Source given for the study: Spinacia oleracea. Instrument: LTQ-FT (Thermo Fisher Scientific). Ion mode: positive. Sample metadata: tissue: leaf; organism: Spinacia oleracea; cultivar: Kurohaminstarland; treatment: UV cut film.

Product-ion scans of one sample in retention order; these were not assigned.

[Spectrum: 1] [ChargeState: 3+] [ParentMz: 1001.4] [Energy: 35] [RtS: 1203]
915.5 24, 921.1 30, 934.7 23,
940.7 19, 946.0 25, 952.3 14,
957.8 14, 960.4 18, 963.6 39,
964.5 28, 966.4 17, 969.8 38,
970.4 33, 975.9 100, 976.9 13,
979.9 57, 983.3 53, 985.5 20,
1307.8 16, 1316.8 28, 1317.7 15,
1419.0 22

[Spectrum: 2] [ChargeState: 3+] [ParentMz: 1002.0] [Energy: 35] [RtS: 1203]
873.2 16, 921.6 19, 947.3 21,
955.6 15, 961.2 20, 964.3 25,
965.2 16, 966.9 34, 970.7 93,
972.0 20, 976.4 100, 977.7 17,
980.5 67, 983.6 46, 984.4 15,
986.0 35, 1309.4 17, 1317.3 26,
1318.2 35, 1411.2 22, 1419.3 16,
1420.0 18

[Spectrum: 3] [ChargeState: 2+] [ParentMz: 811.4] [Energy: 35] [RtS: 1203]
666.1 21, 666.9 3, 680.0 67,
681.0 11, 722.6 18, 723.5 4,
727.7 6, 736.5 100, 737.5 16,
787.8 8, 788.6 11, 793.2 10,
994.4 6, 995.4 3, 1065.3 9,
1066.4 6, 1164.5 18, 1165.5 14,
1166.6 5, 1221.5 10, 1222.4 9,
1223.5 3

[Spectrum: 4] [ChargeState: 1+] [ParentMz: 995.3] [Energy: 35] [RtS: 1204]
333.0 60, 642.9 30, 775.4 25,
849.1 30, 870.9 31, 872.9 20,
914.9 21, 919.5 39, 929.6 26,
933.6 39, 934.3 21, 935.3 28,
936.8 31, 957.1 36, 958.0 20,
958.8 56, 961.5 28, 964.7 100,
967.0 26, 970.0 28, 973.5 26,
977.2 21

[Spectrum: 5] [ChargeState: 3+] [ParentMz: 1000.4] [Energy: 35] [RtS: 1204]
892.2 13, 902.1 14, 914.9 30,
920.8 27, 934.8 14, 940.1 17,
946.0 31, 951.5 13, 954.6 18,
957.7 14, 960.3 23, 962.6 24,
963.8 34, 969.7 59, 974.0 18,
975.5 100, 979.6 52, 983.0 77,
985.3 13, 1308.0 21, 1316.5 42,
1418.6 28

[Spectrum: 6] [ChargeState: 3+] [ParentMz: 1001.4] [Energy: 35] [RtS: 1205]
895.9 15, 921.1 22, 940.5 18,
951.6 16, 952.4 13, 954.7 14,
958.7 14, 960.6 17, 963.5 22,
964.2 28, 966.3 20, 969.8 49,
975.8 100, 979.7 53, 983.0 26,
983.6 29, 985.3 13, 1263.4 13,
1308.1 20, 1316.7 37, 1317.7 17,
1419.0 19

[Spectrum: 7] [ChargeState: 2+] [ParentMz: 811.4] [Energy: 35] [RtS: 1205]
308.1 3, 666.1 18, 666.9 3,
680.0 67, 680.9 13, 722.5 18,
723.5 6, 728.1 7, 736.5 100,
737.4 26, 787.8 10, 788.5 10,
793.1 8, 793.9 5, 994.4 5,
1065.4 10, 1066.4 7, 1164.4 23,
1165.4 15, 1166.5 5, 1221.5 10,
1222.5 8

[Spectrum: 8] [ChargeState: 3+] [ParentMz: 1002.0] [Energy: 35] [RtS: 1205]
916.1 21, 921.6 28, 935.4 15,
941.5 14, 947.0 26, 955.8 14,
961.2 32, 961.8 14, 963.6 30,
964.9 36, 966.8 22, 970.6 74,
976.4 100, 977.7 15, 979.9 13,
980.6 57, 982.4 13, 983.7 40,
986.3 25, 1308.8 12, 1318.0 31,
1420.0 14

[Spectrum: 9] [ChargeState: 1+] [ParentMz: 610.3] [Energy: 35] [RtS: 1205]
174.2 3, 195.1 18, 224.2 3,
236.2 10, 348.1 3, 365.3 12,
366.3 4, 368.2 9, 369.2 3,
397.2 100, 398.3 23, 404.2 2,
413.1 2, 434.2 3, 436.0 16,
437.1 3, 448.2 100, 449.2 24,
577.2 24, 578.3 10, 591.3 2,
592.3 3

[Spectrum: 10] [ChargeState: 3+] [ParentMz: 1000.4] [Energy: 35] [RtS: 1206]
914.9 26, 920.9 41, 940.2 14,
946.0 36, 955.0 13, 960.4 39,
964.0 34, 966.0 20, 969.1 15,
969.8 57, 974.2 14, 975.6 100,
977.0 17, 977.6 15, 979.5 48,
982.6 18, 983.3 17, 1279.1 16,
1308.1 21, 1316.9 40, 1418.4 13,
1419.2 14

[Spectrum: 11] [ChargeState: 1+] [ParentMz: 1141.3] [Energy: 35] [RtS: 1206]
880.5 4, 881.5 1, 915.4 2,
916.5 1, 1011.4 7, 1012.4 2,
1054.4 5, 1055.6 5, 1068.8 3,
1079.6 2, 1082.5 100, 1083.6 60,
1112.4 6, 1113.5 3, 1122.5 46,
1123.6 30

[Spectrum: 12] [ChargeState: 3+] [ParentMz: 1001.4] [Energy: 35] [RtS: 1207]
896.3 14, 915.5 21, 920.9 27,
930.3 16, 946.3 23, 958.6 17,
960.9 18, 964.1 20, 964.9 21,
969.4 18, 970.1 47, 974.2 16,
975.8 100, 977.2 15, 979.3 19,
980.1 45, 983.9 13, 1316.7 14,
1317.6 21, 1381.2 15, 1410.3 13,
1418.6 15

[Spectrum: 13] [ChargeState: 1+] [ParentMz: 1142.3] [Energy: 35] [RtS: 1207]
662.3 1, 880.3 2, 881.5 1,
997.5 1, 1012.5 9, 1055.6 4,
1056.6 3, 1079.4 1, 1081.8 1,
1082.7 11, 1083.6 100, 1084.5 33,
1096.2 1, 1097.5 1, 1113.6 3,
1122.9 4, 1123.5 38, 1124.5 12

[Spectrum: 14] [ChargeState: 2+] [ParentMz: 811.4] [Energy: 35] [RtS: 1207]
666.1 35, 666.9 5, 679.7 51,
680.4 60, 722.7 27, 723.5 6,
727.6 9, 728.5 5, 736.2 76,
736.9 100, 787.7 14, 788.4 11,
793.2 8, 794.0 6, 994.5 7,
1065.4 14, 1066.5 8, 1164.5 31,
1165.4 20, 1166.4 8, 1221.5 17,
1222.5 11

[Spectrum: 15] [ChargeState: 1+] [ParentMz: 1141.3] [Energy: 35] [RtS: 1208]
630.2 1, 784.5 1, 880.5 2,
915.4 1, 916.6 1, 930.4 3,
983.4 1, 984.3 2, 1011.4 4,
1012.5 2, 1050.3 2, 1054.5 4,
1082.4 100, 1083.6 72, 1112.7 3,
1113.7 2, 1122.5 32, 1123.6 28

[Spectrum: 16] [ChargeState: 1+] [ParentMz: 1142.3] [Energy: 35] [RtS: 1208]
916.4 1, 930.8 1, 1012.6 5,
1013.7 2, 1040.7 1, 1055.6 4,
1056.8 3, 1083.4 100, 1084.5 23,
1097.7 1, 1113.9 2, 1123.5 47,
1124.6 10

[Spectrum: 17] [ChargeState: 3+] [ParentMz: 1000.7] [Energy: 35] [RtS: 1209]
889.8 18, 913.5 24, 920.9 32,
940.2 25, 946.3 38, 954.3 20,
960.5 40, 962.3 20, 963.6 48,
964.6 18, 969.6 91, 974.2 24,
975.6 100, 979.6 75, 983.1 34,
985.0 20, 1308.1 24, 1316.6 58,
1317.3 20, 1418.2 22, 1418.9 34,
1444.1 21

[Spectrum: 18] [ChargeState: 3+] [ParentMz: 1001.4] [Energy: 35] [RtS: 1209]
915.6 20, 921.0 34, 941.9 18,
946.5 26, 951.9 26, 956.8 27,
958.3 22, 960.6 39, 963.2 20,
964.2 41, 966.6 33, 969.7 60,
970.4 21, 975.8 100, 977.8 16,
979.7 50, 980.3 30, 983.0 33,
983.7 16, 1316.7 49, 1317.4 36,
1419.3 29

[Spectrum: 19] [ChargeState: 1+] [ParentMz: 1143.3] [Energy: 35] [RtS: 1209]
578.1 1, 653.5 1, 657.4 2,
757.6 2, 857.3 1, 862.3 2,
899.6 1, 916.4 2, 969.5 1,
1013.5 3, 1043.8 2, 1056.4 5,
1067.4 3, 1082.7 4, 1083.4 15,
1084.5 100, 1085.5 23, 1111.3 5,
1113.1 6, 1114.3 5, 1124.6 55,
1125.6 15

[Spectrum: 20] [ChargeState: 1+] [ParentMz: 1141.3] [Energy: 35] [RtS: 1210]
864.3 1, 880.4 1, 881.2 1,
915.3 2, 921.0 3, 928.6 1,
938.5 2, 965.3 1, 1011.5 7,
1012.4 4, 1054.2 4, 1055.6 3,
1081.9 22, 1082.5 100, 1083.6 53,
1094.6 1, 1095.5 2, 1112.6 5,
1113.6 2, 1119.9 4, 1122.4 45,
1123.6 21

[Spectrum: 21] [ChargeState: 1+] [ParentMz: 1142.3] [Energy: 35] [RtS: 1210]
785.4 2, 880.3 1, 881.4 2,
882.5 1, 948.1 1, 967.5 1,
985.3 1, 992.9 2, 994.6 1,
1055.5 5, 1081.6 2, 1082.4 9,
1083.5 100, 1084.5 44, 1113.4 3,
1123.5 51, 1124.6 17

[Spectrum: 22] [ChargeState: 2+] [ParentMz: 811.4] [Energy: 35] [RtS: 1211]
308.3 4, 665.8 12, 666.5 13,
679.7 29, 680.5 45, 722.6 15,
727.7 6, 736.5 100, 737.5 16,
787.7 8, 788.5 12, 793.2 5,
794.0 4, 994.4 5, 1065.4 9,
1066.4 5, 1164.5 17, 1165.5 14,
1166.5 5, 1221.5 11, 1222.5 8,
1223.4 2

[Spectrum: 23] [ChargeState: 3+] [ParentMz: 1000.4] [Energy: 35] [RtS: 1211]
915.0 29, 920.9 30, 939.9 31,
946.1 31, 951.3 25, 954.8 15,
960.4 28, 963.7 39, 969.7 68,
974.2 18, 975.5 100, 976.9 26,
979.6 66, 982.3 29, 983.2 16,
985.3 33, 1299.4 15, 1307.7 16,
1316.2 14, 1316.9 24, 1370.1 16,
1418.4 20

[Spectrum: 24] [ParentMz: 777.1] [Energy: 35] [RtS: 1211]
606.9 100, 650.1 26, 682.0 31,
702.7 29, 714.2 30, 721.4 24,
733.1 30, 743.1 29, 744.3 30,
752.1 35, 752.7 30, 759.7 35,
760.4 28

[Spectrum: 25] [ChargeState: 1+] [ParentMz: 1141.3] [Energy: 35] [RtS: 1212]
717.8 1, 898.5 1, 915.4 2,
928.5 1, 1011.5 6, 1012.5 3,
1050.6 2, 1054.6 4, 1055.5 3,
1075.4 1, 1078.4 1, 1081.9 13,
1082.5 100, 1083.6 41, 1095.6 1,
1100.5 1, 1101.3 1, 1112.7 2,
1116.5 2, 1119.6 1, 1122.5 44,
1123.5 14

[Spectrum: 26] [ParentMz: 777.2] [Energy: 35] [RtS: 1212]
607.0 100, 611.7 30, 681.8 27,
682.7 49, 713.7 27, 714.6 36,
718.7 37, 721.5 28, 729.8 33,
743.9 46, 748.0 28, 749.1 27,
752.2 64, 757.9 35, 759.0 27,
759.9 45

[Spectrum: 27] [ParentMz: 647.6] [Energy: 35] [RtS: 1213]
606.9 100, 611.9 62, 631.8 76

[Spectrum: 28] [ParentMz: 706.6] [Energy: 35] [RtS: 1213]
606.9 100, 612.1 36, 661.1 29,
682.3 37, 683.4 33, 684.3 27

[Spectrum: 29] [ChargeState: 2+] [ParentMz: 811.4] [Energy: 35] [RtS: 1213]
665.8 13, 666.5 18, 680.0 73,
681.0 15, 722.4 7, 723.0 15,
727.7 7, 736.6 100, 737.4 27,
788.2 14, 788.9 5, 793.2 7,
794.0 5, 994.4 5, 995.5 4,
1065.4 6, 1066.5 6, 1164.5 19,
1165.5 18, 1166.5 4, 1221.4 9,
1222.4 12

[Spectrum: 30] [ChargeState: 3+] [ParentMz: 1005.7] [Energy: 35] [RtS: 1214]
901.3 30, 911.0 20, 914.8 27,
926.2 36, 945.5 38, 960.3 23,
962.4 42, 963.5 29, 965.7 53,
968.7 26, 969.4 20, 970.4 20,
975.1 51, 979.1 49, 980.9 100,
982.3 38, 985.0 88, 988.4 55,
990.3 21, 1302.4 22, 1417.6 38,
1427.0 20

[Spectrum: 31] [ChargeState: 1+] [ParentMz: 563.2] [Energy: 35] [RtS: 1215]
190.5 13, 247.0 14, 313.3 20,
329.1 17, 346.5 28, 351.2 17,
356.0 27, 376.6 19, 388.0 21,
434.5 13, 450.5 72, 453.2 8,
471.0 26, 503.1 25, 509.4 100,
527.2 8, 530.6 31, 532.1 29,
534.0 61, 535.4 44, 545.3 86,
554.2 66

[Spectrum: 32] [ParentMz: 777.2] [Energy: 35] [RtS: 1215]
606.9 100, 612.4 22, 714.1 21,
736.2 25, 737.5 23, 739.5 19,
741.5 23, 748.2 56, 752.2 54,
757.9 42, 758.7 19, 760.5 19

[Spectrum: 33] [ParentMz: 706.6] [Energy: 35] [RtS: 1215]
593.7 46, 607.0 100, 654.4 22,
662.8 27, 680.6 24, 682.2 43,
684.3 24, 688.7 23, 690.8 30

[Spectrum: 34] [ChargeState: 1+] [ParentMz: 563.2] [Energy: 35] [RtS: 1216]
207.1 7, 210.2 7, 270.5 8,
314.9 18, 357.7 9, 366.0 6,
387.2 9, 400.8 34, 450.3 24,
476.2 10, 501.5 14, 504.2 25,
524.6 18, 534.0 100, 545.2 21,
549.5 13, 551.4 40

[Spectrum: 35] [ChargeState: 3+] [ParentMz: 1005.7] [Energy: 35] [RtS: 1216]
901.2 17, 926.1 28, 945.6 17,
947.0 17, 950.8 20, 961.9 23,
963.4 33, 965.6 17, 969.1 40,
973.5 21, 974.8 30, 979.1 36,
980.7 97, 982.5 17, 984.9 100,
988.1 70, 1293.9 18, 1302.4 34,
1377.8 24, 1426.5 22, 1434.7 17,
1442.1 19

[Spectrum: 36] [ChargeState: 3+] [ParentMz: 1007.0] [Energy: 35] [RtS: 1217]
921.4 22, 926.5 34, 945.4 22,
946.3 35, 951.6 37, 957.5 24,
960.3 33, 963.8 27, 966.5 41,
969.3 24, 970.0 44, 972.1 35,
974.7 25, 975.8 61, 981.1 62,
982.0 24, 985.8 92, 989.0 100,
990.9 30, 1212.7 23, 1303.1 28,
1427.4 24

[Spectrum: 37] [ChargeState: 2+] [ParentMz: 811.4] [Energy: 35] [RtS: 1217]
308.2 3, 666.0 22, 666.8 3,
679.7 32, 680.5 45, 722.6 18,
723.4 5, 727.6 4, 728.2 3,
736.5 100, 737.4 16, 788.1 18,
793.2 8, 794.0 4, 994.4 5,
1065.3 9, 1066.4 5, 1164.4 20,
1165.5 16, 1166.6 5, 1221.5 9,
1222.5 8

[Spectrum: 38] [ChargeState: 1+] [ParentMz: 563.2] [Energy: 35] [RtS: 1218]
188.3 14, 211.1 14, 366.1 14,
381.4 16, 387.6 9, 400.8 51,
464.3 9, 473.0 25, 475.1 100,
492.3 12, 497.1 16, 500.9 14,
502.9 17, 503.5 11, 517.1 7,
519.2 21, 527.0 13, 534.4 83,
545.2 88

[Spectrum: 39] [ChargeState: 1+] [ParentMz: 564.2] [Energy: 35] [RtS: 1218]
231.3 20, 232.1 12, 342.1 61,
413.0 52, 429.4 23, 439.2 20,
455.2 31, 462.0 27, 472.0 13,
478.9 21, 490.7 23, 498.5 23,
502.9 23, 504.3 24, 520.0 75,
528.1 12, 534.9 43, 536.3 13,
542.1 13, 545.0 58, 546.4 100,
552.0 58

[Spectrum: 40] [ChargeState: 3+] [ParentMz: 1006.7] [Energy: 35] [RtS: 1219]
895.7 19, 920.4 18, 926.5 62,
945.7 20, 956.5 18, 963.7 31,
966.0 47, 969.3 54, 970.1 25,
974.9 66, 975.8 34, 979.5 17,
980.9 63, 981.7 23, 982.7 31,
985.2 100, 987.9 21, 988.8 63,
1303.0 19, 1310.5 23, 1334.2 17,
1427.1 27

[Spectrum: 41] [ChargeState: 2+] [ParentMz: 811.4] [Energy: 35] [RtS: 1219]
308.1 3, 666.1 23, 667.0 4,
680.0 67, 681.0 11, 722.6 17,
723.5 5, 727.7 6, 736.5 100,
737.5 14, 788.1 17, 789.0 5,
793.1 6, 793.8 4, 994.4 5,
1065.4 10, 1066.4 5, 1164.5 19,
1165.5 15, 1166.4 3, 1221.6 11,
1222.5 6

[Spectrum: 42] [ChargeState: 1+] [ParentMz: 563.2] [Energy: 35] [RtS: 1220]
209.3 17, 250.2 12, 307.2 14,
315.0 9, 337.2 20, 383.5 26,
401.2 28, 424.0 18, 432.3 25,
438.4 36, 450.7 17, 473.8 19,
474.7 17, 476.5 16, 478.7 12,
485.3 14, 497.2 26, 501.3 11,
514.7 16, 533.8 42, 534.5 100,
535.6 44

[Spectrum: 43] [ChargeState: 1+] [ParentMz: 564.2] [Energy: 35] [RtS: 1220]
200.1 17, 281.5 20, 286.2 29,
288.5 21, 308.4 18, 368.3 22,
391.8 35, 411.5 44, 413.3 27,
417.7 26, 423.3 27, 460.9 18,
479.4 25, 496.9 38, 508.3 35,
513.5 97, 519.0 39, 521.1 18,
534.7 76, 535.8 25, 542.4 35,
546.2 100

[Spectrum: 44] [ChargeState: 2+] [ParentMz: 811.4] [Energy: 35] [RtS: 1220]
308.2 4, 665.9 15, 666.5 12,
680.0 62, 680.9 10, 722.6 16,
728.0 4, 736.5 100, 737.4 16,
788.1 17, 788.9 3, 793.1 9,
794.0 4, 994.4 4, 995.5 3,
1065.3 9, 1066.3 6, 1164.5 18,
1165.4 15, 1166.5 3, 1221.5 11,
1222.5 8

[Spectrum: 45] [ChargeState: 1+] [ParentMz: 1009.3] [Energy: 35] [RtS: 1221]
314.0 4, 331.1 16, 332.0 32,
339.1 35, 347.2 100, 508.9 44,
510.1 4, 532.1 7, 607.1 3,
670.6 21, 684.2 5, 693.3 4,
693.9 6, 846.7 15, 903.9 8,
908.0 4, 922.5 4, 936.2 7,
971.0 6, 981.6 9, 986.7 8,
991.0 7

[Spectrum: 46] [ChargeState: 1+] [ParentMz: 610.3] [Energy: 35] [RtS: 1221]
174.2 3, 192.2 2, 195.1 18,
224.1 3, 236.1 9, 336.3 2,
348.3 2, 365.2 13, 366.2 4,
368.2 9, 369.1 3, 397.2 94,
398.2 26, 413.3 2, 434.3 3,
436.1 13, 437.3 2, 448.2 100,
449.2 23, 577.2 21, 578.3 9,
592.2 4

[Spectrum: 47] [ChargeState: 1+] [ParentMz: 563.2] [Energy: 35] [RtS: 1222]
207.1 13, 326.2 12, 388.3 14,
409.4 18, 416.8 13, 423.3 16,
427.2 17, 461.3 21, 464.3 13,
487.8 12, 494.7 29, 496.7 16,
506.0 73, 520.3 13, 532.5 25,
533.1 29, 533.8 64, 534.4 71,
545.0 18, 546.1 43, 550.9 44,
552.6 100

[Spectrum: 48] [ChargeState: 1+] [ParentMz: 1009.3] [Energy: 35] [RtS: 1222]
321.2 4, 332.3 7, 339.1 23,
347.1 100, 449.3 5, 509.1 21,
623.4 4, 664.9 8, 671.0 9,
789.1 3, 846.7 8, 854.0 6,
915.8 4, 925.1 6, 951.5 10,
970.8 7, 972.2 4, 974.4 6,
990.1 11, 991.8 3, 993.3 4,
995.0 5

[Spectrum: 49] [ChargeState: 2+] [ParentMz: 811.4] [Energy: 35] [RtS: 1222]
665.7 14, 666.5 22, 679.7 41,
680.5 58, 681.4 5, 722.6 29,
723.5 6, 727.6 9, 736.2 46,
736.9 100, 738.0 5, 788.1 20,
793.0 10, 794.0 9, 994.4 8,
1065.4 10, 1066.4 7, 1164.4 17,
1165.4 20, 1166.5 7, 1221.5 10,
1222.5 14

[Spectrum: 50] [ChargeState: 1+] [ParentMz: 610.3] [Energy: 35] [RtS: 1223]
174.2 3, 192.2 2, 195.1 17,
196.2 2, 224.2 3, 236.1 10,
348.2 3, 365.2 12, 366.3 6,
368.2 12, 369.2 2, 397.2 96,
398.2 25, 434.2 3, 436.2 12,
437.2 3, 448.2 100, 449.2 25,
577.2 23, 578.2 10, 591.2 2,
592.2 3

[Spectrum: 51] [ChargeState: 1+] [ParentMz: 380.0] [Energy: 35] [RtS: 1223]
310.1 6, 311.2 22, 311.9 100

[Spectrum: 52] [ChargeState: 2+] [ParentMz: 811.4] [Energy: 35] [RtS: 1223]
666.0 22, 666.9 4, 680.0 80,
681.0 12, 722.6 20, 723.4 5,
727.7 5, 736.6 100, 737.4 16,
788.1 19, 789.0 3, 793.1 10,
794.0 4, 994.4 6, 995.5 4,
1065.4 11, 1066.5 6, 1164.4 18,
1165.5 15, 1166.5 5, 1221.4 10,
1222.4 10

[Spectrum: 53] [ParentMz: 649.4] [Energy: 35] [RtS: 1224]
360.0 11, 560.9 17, 617.3 17,
633.6 100, 638.5 9

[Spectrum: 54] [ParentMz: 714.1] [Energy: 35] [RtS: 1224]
561.1 51, 643.7 31, 685.7 26,
697.1 100

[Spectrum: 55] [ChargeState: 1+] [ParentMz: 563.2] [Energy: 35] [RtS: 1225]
210.1 11, 234.4 11, 251.4 8,
307.3 9, 319.2 13, 375.1 7,
392.3 11, 400.5 12, 412.4 13,
442.5 8, 450.3 8, 453.8 11,
466.2 9, 481.3 7, 498.5 14,
519.5 11, 524.1 23, 528.3 12,
532.0 27, 534.1 100, 545.4 25,
546.6 9

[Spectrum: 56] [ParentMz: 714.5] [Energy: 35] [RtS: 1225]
360.0 23, 678.1 21, 685.9 43,
697.1 100

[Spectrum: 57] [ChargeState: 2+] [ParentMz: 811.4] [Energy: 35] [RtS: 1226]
308.2 4, 666.1 20, 666.9 4,
679.7 28, 680.5 49, 681.5 4,
722.6 19, 728.1 6, 736.6 100,
737.4 23, 788.2 16, 793.1 6,
794.0 6, 994.4 5, 995.4 4,
1065.4 7, 1066.4 5, 1164.5 16,
1165.5 18, 1166.5 4, 1221.4 7,
1222.5 8

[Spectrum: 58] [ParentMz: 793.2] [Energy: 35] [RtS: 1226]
360.0 39, 715.5 40, 747.8 49,
750.8 63, 753.5 100, 768.8 43,
772.4 74, 774.3 94

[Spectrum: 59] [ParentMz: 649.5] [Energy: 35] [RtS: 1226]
360.0 7, 396.4 6, 552.1 5,
561.2 14, 611.9 7, 632.0 5,
633.7 100, 634.6 14

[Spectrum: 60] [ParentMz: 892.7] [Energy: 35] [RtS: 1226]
760.3 50, 847.6 51, 854.7 75,
864.5 73, 868.9 99, 870.5 93,
871.2 100

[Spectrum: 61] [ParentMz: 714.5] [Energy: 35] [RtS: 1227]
360.1 31, 561.0 48, 643.8 23,
678.5 33, 695.3 51, 697.0 100,
698.0 25

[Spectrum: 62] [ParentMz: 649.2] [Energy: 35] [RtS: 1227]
359.9 15, 473.1 15, 561.1 27,
612.0 10, 633.7 100, 634.9 14

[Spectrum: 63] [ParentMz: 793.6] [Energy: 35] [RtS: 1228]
747.6 40, 759.5 25, 764.5 29,
772.2 49, 774.5 100
